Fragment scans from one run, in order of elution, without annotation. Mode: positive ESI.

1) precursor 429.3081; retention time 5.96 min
mz	INTENSITY
93.0718	12
95.0836	12
107.0850	19
119.0817	11
121.0974	15
131.0866	13
133.0995	15
135.1143	13
147.1150	33
149.1314	18
161.1312	15
181.0975	13
231.1377	13
265.0567	10
265.1460	11
270.2310	16
271.1942	11
281.0720	13
319.2214	13
335.1852	12
357.2770	28
367.1568	10
367.2150	11
369.2029	10
411.2446	16
427.2903	13
427.3438	10
429.3082	100

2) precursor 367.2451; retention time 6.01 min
mz	INTENSITY
86.0991	22
96.0888	16
109.0979	16
119.0856	16
121.1056	16
146.1087	16
147.1414	16
152.1042	17
159.1197	21
161.0536	17
165.0261	22
171.1119	16
173.1334	16
182.1505	16
194.9058	19
213.0902	22
221.1701	16
227.1585	21
246.0094	24
247.0812	17
254.0337	23
264.0176	26
282.0255	29
315.1252	17
355.2652	21
365.2198	26
365.2576	20
367.2440	100

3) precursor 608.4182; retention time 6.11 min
mz	INTENSITY
147.1154	7
163.1503	10
165.0947	9
201.1644	6
215.1783	14
221.1541	9
243.2068	5
247.1674	11
275.1990	8
357.2784	100
358.2827	33
401.2547	5
402.2561	10
402.7625	5
410.2512	8
411.2645	9
413.2414	8
429.2329	23
430.2331	6
431.2466	23
432.2528	10
447.2398	32
448.2431	13
449.2544	29
450.2585	10
451.2611	6
465.2529	14
467.2677	11

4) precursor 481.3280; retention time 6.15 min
mz	INTENSITY
116.0714	3
136.9223	3
149.0945	6
159.1150	5
191.1039	4
199.0669	3
225.1645	3
306.1036	3
306.2803	23
307.2813	10
308.2852	3
313.2128	5
315.2226	3
341.2088	3
354.2002	3
357.2870	3
379.2534	3
397.2720	8
398.2756	4
413.2315	3
431.2552	3
435.2462	4
437.2631	19
438.2632	7
443.2797	3
449.2511	4
479.2900	4
481.3333	100

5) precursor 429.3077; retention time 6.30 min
mz	INTENSITY
95.0869	20
113.0997	15
135.1157	11
143.0836	13
145.1056	11
152.9931	11
159.1137	10
163.1062	10
164.1521	10
175.1119	12
185.1336	13
187.1467	10
189.1221	17
201.1613	12
202.1642	11
203.1519	16
213.1678	11
215.1798	10
235.1680	10
238.0424	12
239.1786	11
293.2234	12
355.2635	10
357.2770	24
411.3236	20
412.3243	15
413.2390	16
429.3063	100

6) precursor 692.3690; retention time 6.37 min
mz	INTENSITY
131.0844	10
167.1063	13
170.0513	10
177.1281	10
221.2026	10
230.2220	11
248.0962	10
275.0630	11
277.2037	10
293.2029	13
297.1066	10
343.2378	10
357.2746	10
362.2632	12
380.2291	11
421.2793	10
492.8514	10
540.3502	10
606.3862	14
606.8924	17
607.3922	14
620.3329	11
657.2182	11
664.5212	11
674.3969	10
690.3604	21
690.4520	15
692.3728	100

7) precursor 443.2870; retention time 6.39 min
mz	INTENSITY
107.0831	6
109.0958	5
119.0861	8
131.0830	6
142.0818	5
149.0960	7
153.0980	6
154.0991	7
159.0792	6
159.1157	6
163.0826	6
175.1572	5
181.0949	5
187.0799	5
200.0244	5
215.1742	6
217.0885	5
225.1600	6
235.1035	14
243.1672	5
269.2157	5
269.8130	6
275.1619	7
316.1176	5
332.8793	5
335.1938	5
425.2776	15
443.2860	100

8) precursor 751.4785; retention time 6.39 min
mz	INTENSITY
112.0768	4
123.0847	5
135.1324	4
189.1630	4
207.0579	4
211.1312	4
220.1306	4
243.1720	4
269.1635	4
313.1821	5
316.2590	5
335.1847	4
337.2935	4
350.1832	4
364.1234	4
399.0211	4
410.7251	4
414.6829	5
433.2284	4
447.8023	4
508.1860	4
585.3252	4
585.6523	4
677.4429	4
679.4594	15
680.4670	8
749.4685	31
751.4811	100

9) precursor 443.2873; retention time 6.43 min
mz	INTENSITY
98.1005	14
110.0655	12
133.0991	14
135.0786	20
137.1318	13
149.0974	25
151.0763	41
153.0958	17
157.1055	15
161.1273	24
165.0593	13
165.0849	15
188.0246	13
199.1510	18
203.1735	16
235.1057	16
281.9503	14
293.2268	13
303.1335	15
315.1747	13
337.2023	13
341.2225	15
344.8862	12
351.1877	17
359.1258	12
425.2789	16
426.2689	14
443.2862	100

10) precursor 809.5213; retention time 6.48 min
mz	INTENSITY
132.0833	1
177.0562	1
247.1579	1
308.2884	1
322.8478	1
329.9012	1
335.1926	1
335.2560	1
351.2444	2
353.2058	1
361.2275	1
369.2083	2
383.3186	1
421.2592	1
427.2539	1
471.9169	1
481.3189	1
547.3463	1
553.3345	1
572.9256	1
596.2847	1
699.2267	1
737.5001	8
738.5045	4
739.5098	1
751.4195	1
807.3931	1
809.5238	100

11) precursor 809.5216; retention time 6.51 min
mz	INTENSITY
126.9546	1
131.0699	1
135.0054	1
278.9840	1
280.1407	1
337.2280	1
351.2504	1
423.2403	1
432.2610	1
437.1352	1
445.1711	1
481.1875	1
505.2531	1
512.5291	1
513.1639	1
608.9434	1
609.1936	1
625.7667	1
729.3178	1
730.4296	1
736.8965	1
737.2699	1
737.5005	6
738.5048	3
739.5084	1
791.8608	1
807.4465	1
809.5223	100

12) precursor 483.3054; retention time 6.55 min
mz	INTENSITY
71.9410	6
90.9790	6
93.0710	6
94.9774	6
106.0628	10
107.0848	9
109.0003	6
158.1254	6
173.0614	5
177.1228	6
196.8683	6
229.1945	8
268.1470	6
300.1952	6
308.2913	21
309.2954	7
316.8462	6
320.8957	7
331.2285	6
333.2425	9
356.9516	6
378.1283	5
398.2759	6
419.2580	7
425.2809	5
427.2795	10
481.3264	20
483.3059	100

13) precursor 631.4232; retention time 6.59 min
mz	INTENSITY
105.0723	2
149.1011	4
218.0357	2
230.0422	6
297.2379	2
316.2011	3
317.1768	41
317.2252	4
318.1819	6
319.1856	3
319.2235	3
333.1710	2
334.2301	3
335.1882	100
336.1915	22
337.1925	5
337.2380	2
351.1786	3
353.1972	62
354.2038	19
354.2429	2
355.2059	4
361.2424	2
369.2780	3
371.2099	3
427.2876	5
501.2814	2
629.4010	3

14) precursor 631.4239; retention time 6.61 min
mz	INTENSITY
65.9764	2
121.0641	2
162.0517	4
162.0694	3
181.1190	2
187.0691	2
199.0753	2
200.7928	2
225.1615	2
230.0407	12
282.1474	3
317.1774	45
317.2543	2
318.1807	14
319.1774	3
320.2809	2
333.1713	3
335.1884	100
336.1930	22
337.1990	6
338.2801	3
339.1799	4
347.1472	2
353.1972	58
354.2010	15
427.2780	10
428.2849	4
595.4108	4

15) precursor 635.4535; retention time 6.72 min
mz	INTENSITY
95.0142	3
107.0828	3
159.1176	3
164.1081	3
165.0952	3
187.1398	3
230.0431	3
317.1796	7
319.1917	3
333.1821	3
334.1752	3
335.1861	11
336.1877	3
337.2041	100
338.2054	26
339.1894	10
340.1985	3
341.2060	4
343.2343	5
351.1812	3
353.1988	4
355.2139	67
356.2182	10
357.2233	3
363.2424	3
427.2804	6
594.3832	2
635.4512	4

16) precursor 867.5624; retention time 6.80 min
mz	INTENSITY
105.0722	1
139.1154	1
199.1118	1
261.2613	1
266.1553	1
339.1891	1
391.1895	1
405.2938	1
425.2639	1
461.2887	1
463.3347	2
465.2924	2
466.2853	2
488.0748	1
500.9481	1
523.7014	1
542.6079	1
546.0354	1
547.2904	1
608.3010	1
616.0972	1
716.4952	1
721.8478	1
752.5804	1
795.5386	3
796.5438	3
865.5416	1
867.5644	100

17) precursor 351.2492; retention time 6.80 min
mz	INTENSITY
93.0691	11
95.0898	13
97.0656	13
121.1276	15
148.0848	11
149.0954	13
163.1088	11
168.9850	11
176.0952	11
199.1420	11
202.1317	12
203.0592	17
209.1084	14
231.0959	12
255.1726	12
259.1208	13
293.1805	16
298.0052	13
315.7220	11
325.6793	11
329.2010	12
332.2343	17
333.1704	20
335.1608	15
335.1741	11
335.1863	19
349.2357	100
351.2455	35

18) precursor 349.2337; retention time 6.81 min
mz	INTENSITY
81.0870	11
93.0748	13
107.0910	17
112.0053	10
113.9769	10
122.9195	10
123.0782	11
129.1660	12
130.0688	10
137.1295	10
143.0183	11
145.1008	17
148.0568	15
157.0972	11
159.1245	11
177.0847	11
183.0424	11
209.1105	10
211.0659	12
240.1389	10
241.0654	14
248.0369	11
253.0368	12
265.1274	11
298.2012	10
308.2570	11
311.1930	15
349.2332	100

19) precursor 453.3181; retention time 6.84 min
mz	INTENSITY
83.0862	3
105.0682	4
111.1193	3
112.0285	3
115.0366	6
120.0841	4
121.1035	3
131.0017	3
138.0670	3
145.0414	3
163.0759	3
179.0303	3
189.1264	4
227.1767	3
228.1186	3
237.1753	3
243.1510	3
261.1489	3
301.1055	3
313.1137	3
318.2184	4
319.2053	4
319.6801	3
339.1805	3
355.2126	9
361.2711	5
446.5248	3
453.3172	100

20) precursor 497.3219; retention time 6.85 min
mz	INTENSITY
90.9790	2
109.1083	2
121.1000	2
124.0373	3
142.8735	2
156.0426	2
173.1295	2
181.0871	2
196.1050	2
206.1124	2
216.8457	2
219.1086	2
229.0443	2
239.1204	2
243.0945	2
269.0725	2
317.2448	3
323.2516	2
339.1834	2
357.7411	2
364.8715	2
396.2190	2
427.2807	2
433.2607	2
444.2383	2
478.2780	2
495.3015	6
497.3233	100

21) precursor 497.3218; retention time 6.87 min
mz	INTENSITY
95.0840	3
109.1058	2
110.0719	2
119.0841	4
124.0417	2
161.1483	2
173.1321	2
203.1152	3
215.1453	2
219.0145	2
232.0819	2
239.0650	2
239.1726	3
262.1361	2
273.1806	3
290.8869	2
311.0136	2
317.2500	2
325.9594	2
327.2672	3
329.2013	3
416.2800	3
427.2835	4
480.3302	3
487.2980	2
490.3439	2
495.3015	3
497.3234	100

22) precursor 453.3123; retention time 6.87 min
mz	INTENSITY
93.0719	50
95.0860	48
96.0928	52
101.0603	48
119.0854	48
121.0992	83
137.1249	52
149.1337	100
176.0188	47
180.9266	50
185.1347	50
198.1229	55
199.1456	68
224.0623	50
251.1620	50
265.7016	63
267.0351	54
269.9178	52
281.1410	67
291.1474	48
315.1854	73
317.1776	59
317.3811	48
327.8788	55
336.8523	50
357.2788	58
371.2074	55
397.2793	70

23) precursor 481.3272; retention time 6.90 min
mz	INTENSITY
91.0549	10
95.0878	6
99.0836	5
111.0795	5
119.0858	7
123.1150	5
125.0071	5
136.9294	5
145.1022	5
155.0657	5
163.0784	5
173.1033	6
184.0724	7
191.1047	8
205.1218	8
267.1390	7
297.0589	5
308.2871	7
308.3443	6
331.2230	8
335.1852	5
343.2144	5
397.2701	9
398.2773	6
429.2657	7
446.7667	5
463.2166	5
481.3282	100

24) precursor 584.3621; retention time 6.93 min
mz	INTENSITY
131.0731	8
173.0850	8
201.1621	11
214.0545	10
235.2077	8
252.1458	8
258.0835	9
279.0439	9
279.2292	10
299.1423	9
307.0888	8
331.2567	9
335.1299	11
373.2696	9
374.8536	9
388.2932	8
416.2904	10
417.3513	9
483.3213	8
495.3130	9
499.3074	12
548.3521	22
548.8522	24
549.3586	13
549.7575	9
549.8566	12
581.3759	9
584.3604	100

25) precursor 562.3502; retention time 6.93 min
mz	INTENSITY
90.9828	8
125.0645	9
131.0688	12
146.0992	9
172.9987	8
175.1483	8
213.0828	9
214.1695	8
218.0475	8
229.1646	8
231.1219	8
301.1388	11
301.8993	9
331.1465	10
334.8775	9
335.1247	12
343.1497	9
355.2607	11
360.1895	9
361.2056	11
515.3460	8
526.3401	53
526.8422	46
527.3384	19
540.2905	10
559.5479	8
560.3459	8
562.3500	100

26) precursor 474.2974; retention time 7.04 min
mz	INTENSITY
93.0688	5
95.0491	5
109.0959	5
131.0822	6
149.1072	5
165.0886	7
181.1218	5
201.0941	5
232.1355	5
261.0482	6
262.9285	5
289.1245	5
297.0624	6
299.0255	5
307.8558	5
317.6679	5
333.1735	5
347.1792	5
354.1985	5
359.2127	5
371.2061	6
413.2165	6
427.2079	5
438.2867	31
438.7872	21
439.2919	6
443.2533	7
474.2953	100

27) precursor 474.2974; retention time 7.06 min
mz	INTENSITY
81.0744	12
105.0681	18
131.0685	15
133.0995	15
135.1140	11
159.1389	11
161.1339	12
165.0900	17
169.1220	12
175.1126	11
181.0870	13
203.1047	15
205.0349	12
223.1348	12
238.1130	12
243.1798	11
255.2059	11
281.1399	16
333.8778	12
335.1831	19
341.2047	38
405.2684	13
438.2835	76
438.7925	17
439.2793	14
439.7888	13
461.3867	12
474.2942	100

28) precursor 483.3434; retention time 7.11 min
mz	INTENSITY
93.0767	6
149.1327	6
149.9690	5
163.0783	5
191.1671	5
195.1196	6
208.7578	5
231.0916	5
233.0449	5
260.9207	5
273.1673	5
293.2065	5
296.0968	6
303.6773	5
331.2172	5
361.2577	5
389.2116	8
398.9936	5
414.2366	7
422.9419	6
445.2737	5
447.2460	6
460.3072	5
463.3105	8
481.2887	6
481.3307	11
481.5473	5
483.3429	100

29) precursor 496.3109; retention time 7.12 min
mz	INTENSITY
98.9817	7
99.0815	6
109.1012	10
124.0398	16
155.0059	6
161.1344	6
182.0754	6
200.1792	6
205.0719	8
231.0583	6
266.1715	6
301.1329	9
303.3240	7
331.1718	8
339.2144	12
352.3133	6
357.2272	8
371.2137	7
372.2332	6
388.3715	6
389.2139	9
389.2506	9
397.9142	6
449.1666	6
449.2551	12
460.2976	13
493.3416	6
496.3108	100

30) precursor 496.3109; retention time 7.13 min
mz	INTENSITY
121.1013	8
124.0389	9
155.0083	8
156.0128	6
162.0948	6
213.1612	6
215.1744	7
223.9671	6
239.1757	6
255.0934	6
262.1071	9
268.9780	7
310.1762	6
314.8609	7
323.3123	6
324.1565	6
331.2206	7
339.2236	9
341.2127	6
389.2131	6
408.3600	6
412.3427	7
429.2892	8
467.3040	7
477.8737	7
478.3432	6
479.3437	6
496.3099	100

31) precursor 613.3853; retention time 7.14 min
mz	INTENSITY
138.0716	7
147.1246	6
272.1597	6
274.9743	6
301.1414	8
309.1813	6
319.2254	6
331.1880	9
331.2223	10
332.2416	8
335.1256	12
337.0985	9
341.2860	8
369.1743	6
383.7041	7
395.2400	8
420.1706	7
423.8109	7
441.1807	8
450.2292	7
458.7732	7
497.3682	7
508.0387	7
548.3527	7
577.3748	54
577.8720	29
611.3984	7
613.3839	100

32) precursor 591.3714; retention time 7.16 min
mz	INTENSITY
95.0879	9
121.1005	9
142.9399	7
163.1470	9
201.0901	8
230.1136	7
241.0085	7
273.8875	9
301.1436	9
301.2090	10
306.1560	9
313.2098	8
315.2314	8
323.2588	9
330.2409	8
345.1782	8
352.2053	8
357.2302	8
438.2793	8
452.8399	7
555.3586	45
555.8618	41
556.3621	17
556.8146	8
556.8521	14
557.3929	9
589.3698	15
591.3689	100

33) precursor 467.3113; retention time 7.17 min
mz	INTENSITY
95.0879	2
107.0829	2
138.1745	2
149.0212	3
149.0931	7
153.0867	2
163.1495	4
171.1264	2
189.1239	3
221.2236	3
228.0415	3
237.0162	3
273.9566	3
291.2356	2
301.1365	3
302.1447	3
317.2431	19
342.8773	3
345.6659	2
357.1773	3
393.1968	5
403.1784	4
411.1931	2
429.2928	3
433.8292	3
464.3059	10
465.2936	3
467.3118	100

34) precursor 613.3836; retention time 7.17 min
mz	INTENSITY
93.0710	9
125.1045	8
135.0771	9
135.1556	9
147.0740	8
157.1297	8
158.9641	14
163.1454	9
175.1284	8
187.1127	9
255.1569	8
266.1295	9
301.1405	9
313.2065	10
331.2225	9
332.2163	9
333.2752	10
337.1120	9
341.2008	10
389.8462	8
396.8603	12
479.8009	9
505.0276	8
548.8578	11
577.3813	34
577.8723	40
578.3711	24
613.3860	100

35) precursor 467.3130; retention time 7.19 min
mz	INTENSITY
93.0710	2
107.0870	2
109.0689	1
111.0816	1
133.1049	2
149.0978	2
151.0774	2
151.1096	2
192.0781	2
295.1433	2
296.2577	2
299.1149	2
317.2435	11
318.2430	2
339.2164	3
342.2886	1
354.8704	2
362.2353	3
371.1449	1
375.1882	2
393.1900	2
399.7883	2
402.8788	1
403.1885	5
429.2931	2
464.2970	2
465.3063	3
467.3112	100

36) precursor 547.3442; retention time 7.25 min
mz	INTENSITY
79.0646	4
87.0481	3
117.0928	4
206.1066	3
216.1466	3
253.1444	3
265.0991	4
317.1862	4
328.9776	4
345.2367	6
346.2797	4
372.2870	4
375.1964	6
382.8439	4
402.2406	4
410.1858	3
425.1772	4
430.6837	4
433.2389	4
450.7946	4
464.2981	4
511.3316	14
511.8253	10
518.2384	3
518.3381	6
519.3456	7
544.9912	4
547.3421	100

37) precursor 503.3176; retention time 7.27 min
mz	INTENSITY
109.1021	4
147.0788	3
153.0699	6
154.0820	4
159.0469	4
177.9919	4
192.0533	4
193.9673	4
194.1113	4
233.1787	4
259.1380	4
261.1472	4
263.0898	4
273.9172	3
281.1134	4
292.2271	4
296.1175	3
299.9614	4
322.8635	4
346.0320	4
401.2088	4
451.2000	3
463.8202	4
467.3058	64
467.8061	28
468.3100	20
500.3744	4
503.3196	100

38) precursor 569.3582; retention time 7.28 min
mz	INTENSITY
90.9791	7
109.1021	5
117.0939	7
119.0841	5
147.0484	5
158.9607	5
175.1522	8
182.1239	5
189.0785	5
191.1095	5
193.1735	5
202.1615	5
251.9314	5
301.1364	10
305.1742	5
361.1785	8
362.1767	5
401.2264	5
419.8407	6
425.8253	5
461.1226	5
465.3070	5
477.2673	9
533.8445	5
540.3674	10
565.3283	6
566.3072	5
569.3579	100

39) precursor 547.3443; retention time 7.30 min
mz	INTENSITY
84.9594	3
95.0860	3
103.0404	4
111.1193	4
121.0992	3
175.1521	4
217.1590	3
252.1333	3
281.1500	3
297.1583	4
303.1234	6
306.8973	3
313.1910	5
330.0457	3
332.2416	3
375.1957	4
442.3049	3
463.4648	3
487.8159	4
498.1218	3
511.3415	6
518.3414	10
518.8405	4
519.3454	4
536.2411	3
539.9163	4
545.3900	5
547.3434	100

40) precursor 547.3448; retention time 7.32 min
mz	INTENSITY
86.9758	5
108.0870	4
187.0774	5
188.0820	5
212.9581	5
240.9067	4
259.1289	5
281.1534	5
293.1726	5
301.1461	6
306.0204	5
317.1525	7
330.8951	4
371.2235	6
373.1314	4
413.3323	4
429.2657	5
436.8238	5
451.2337	5
488.3034	6
500.6544	6
505.9483	5
511.3312	7
512.3363	5
518.3404	7
519.3388	5
527.3383	5
547.3442	100

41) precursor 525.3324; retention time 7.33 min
mz	INTENSITY
104.1045	5
116.0535	6
117.0557	5
117.0867	5
133.0813	8
136.1188	6
158.1130	6
165.0824	5
167.0448	5
177.1283	6
184.0714	5
185.0815	5
194.0835	5
237.0345	5
273.0623	5
364.2414	5
436.0513	5
455.3331	7
474.2909	6
481.3635	17
482.3673	10
483.3938	7
496.3268	13
496.3920	6
496.8345	8
497.3313	9
510.0346	6
525.3301	100

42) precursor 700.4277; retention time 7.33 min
mz	INTENSITY
117.0858	9
131.0735	9
136.0724	10
165.1284	11
230.8017	9
241.1875	10
249.1089	10
259.1641	9
289.2137	11
336.2542	9
377.2285	9
377.2748	11
439.2120	9
448.3078	11
460.8109	9
473.8018	9
484.7866	9
611.4457	11
612.4109	100
612.9153	71
613.4153	21
613.9225	9
615.4019	9
683.4208	10
697.5195	10
698.3546	9
698.5093	13
700.4246	31

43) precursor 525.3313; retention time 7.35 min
mz	INTENSITY
117.0579	5
131.0708	4
135.1163	4
174.0724	4
204.0502	4
205.1166	5
207.0581	4
226.1680	4
233.0663	4
233.1816	4
245.0746	4
324.1600	4
331.9011	4
387.4710	4
389.2109	4
396.2307	4
411.1285	4
482.3674	10
483.3082	5
483.3604	5
483.3709	4
489.3163	6
489.8209	4
496.3275	9
496.8305	7
497.3327	6
505.2969	6
525.3302	100

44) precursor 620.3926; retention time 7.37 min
mz	INTENSITY
125.9915	11
186.9608	7
287.9468	8
289.9427	8
291.9367	10
297.2376	9
311.9435	8
321.2386	14
331.9549	13
346.2737	8
351.9588	15
352.9557	8
393.9705	19
395.9656	8
413.9765	15
415.9705	16
455.9844	23
457.9843	8
475.9889	33
477.9880	48
478.9862	7
540.0055	100
541.0145	11
558.0155	36
559.0197	7
584.3797	16
584.8804	12
620.3937	49

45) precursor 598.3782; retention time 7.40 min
mz	INTENSITY
93.0690	7
102.0679	8
117.0901	7
153.0866	7
177.0514	7
181.0735	7
190.0512	11
210.1330	6
259.1472	7
266.0060	6
267.1356	7
299.2625	8
315.2213	6
338.6934	8
418.3182	6
419.2132	9
506.2207	7
533.3536	7
561.7977	6
562.3683	44
562.6745	7
562.8065	6
562.8620	35
563.3677	9
563.3795	10
577.3305	6
596.3856	13
598.3772	100

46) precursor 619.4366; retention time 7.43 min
mz	INTENSITY
90.9790	6
167.9981	9
186.9621	7
188.0029	6
247.9338	6
288.9308	7
289.9371	8
321.2384	8
331.9521	17
333.9470	6
349.9635	7
351.9570	10
353.9543	7
393.9735	17
395.9640	11
413.9748	15
415.9720	19
416.9480	7
455.9829	31
475.9946	27
477.9910	34
478.9880	10
540.0049	99
541.0103	11
558.0171	35
559.0191	8
584.3740	8
619.4368	100

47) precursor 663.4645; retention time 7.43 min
mz	INTENSITY
97.0656	3
108.0846	4
125.0976	3
131.0890	3
137.0992	4
165.0875	4
196.1244	3
199.1034	3
236.0408	3
339.2252	3
355.2050	4
367.2495	3
373.8382	3
377.2669	3
381.1071	4
509.9716	4
545.9054	4
568.1201	3
599.3809	3
599.9066	4
601.8333	3
610.3424	3
628.4152	4
628.8239	3
629.4115	4
641.9122	4
661.4426	7
663.4634	100

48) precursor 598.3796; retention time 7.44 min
mz	INTENSITY
81.0726	5
97.0754	5
117.0901	7
131.0708	8
175.1389	4
177.1115	4
183.1177	5
183.2065	4
189.0729	4
191.1534	4
252.1268	5
286.1587	4
301.1399	10
303.1392	5
307.2281	4
322.8834	4
326.2141	4
327.2352	6
379.2271	5
414.9990	4
481.2256	4
562.3631	15
562.8670	7
569.3785	15
569.8687	7
584.2055	4
596.3889	4
598.3769	100

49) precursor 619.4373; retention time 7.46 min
mz	INTENSITY
125.9919	14
267.9387	7
287.9439	6
289.9408	8
290.9245	6
292.9190	6
311.9449	11
321.2404	6
322.2678	6
331.9517	18
333.9515	6
351.9615	7
353.9539	6
354.9421	7
393.9706	28
395.9569	8
413.9793	23
415.9734	20
416.9545	9
455.9858	17
457.9805	8
475.9922	23
477.9878	39
540.0055	100
541.0060	14
558.0176	32
559.0114	6
619.4374	84

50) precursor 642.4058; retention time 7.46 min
mz	INTENSITY
50.0480	5
117.0944	9
124.0816	6
139.1107	5
214.1463	5
220.9280	5
250.1579	5
260.1636	6
277.2139	5
279.7549	8
333.1485	5
341.2086	7
346.2694	6
367.2678	6
406.2536	5
469.3599	8
537.8028	5
540.7620	5
587.0827	5
606.4888	6
606.8527	9
606.8985	5
607.3743	5
613.4121	6
613.5441	6
634.4049	6
640.3782	6
642.4039	100

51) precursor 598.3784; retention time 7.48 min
mz	INTENSITY
87.0481	2
101.0962	2
103.0400	3
160.0512	2
183.2147	2
269.1312	2
274.8952	2
301.1396	5
304.1534	2
312.7690	2
321.2329	2
322.2656	2
325.1595	2
329.8760	2
331.2133	2
339.1768	2
361.1800	2
370.9955	2
387.0408	2
463.2166	3
485.1894	2
532.3444	2
561.3411	2
563.3683	2
563.8733	2
569.3859	2
596.3792	3
598.3783	100

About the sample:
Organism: Mus musculus
Acquired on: maXis
Material: feces
Time: day after treatment: d18
Method: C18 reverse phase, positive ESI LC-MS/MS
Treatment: 3SL in drinking water
Treatment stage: Post-treatment
Tags: Metabolomics
Accession: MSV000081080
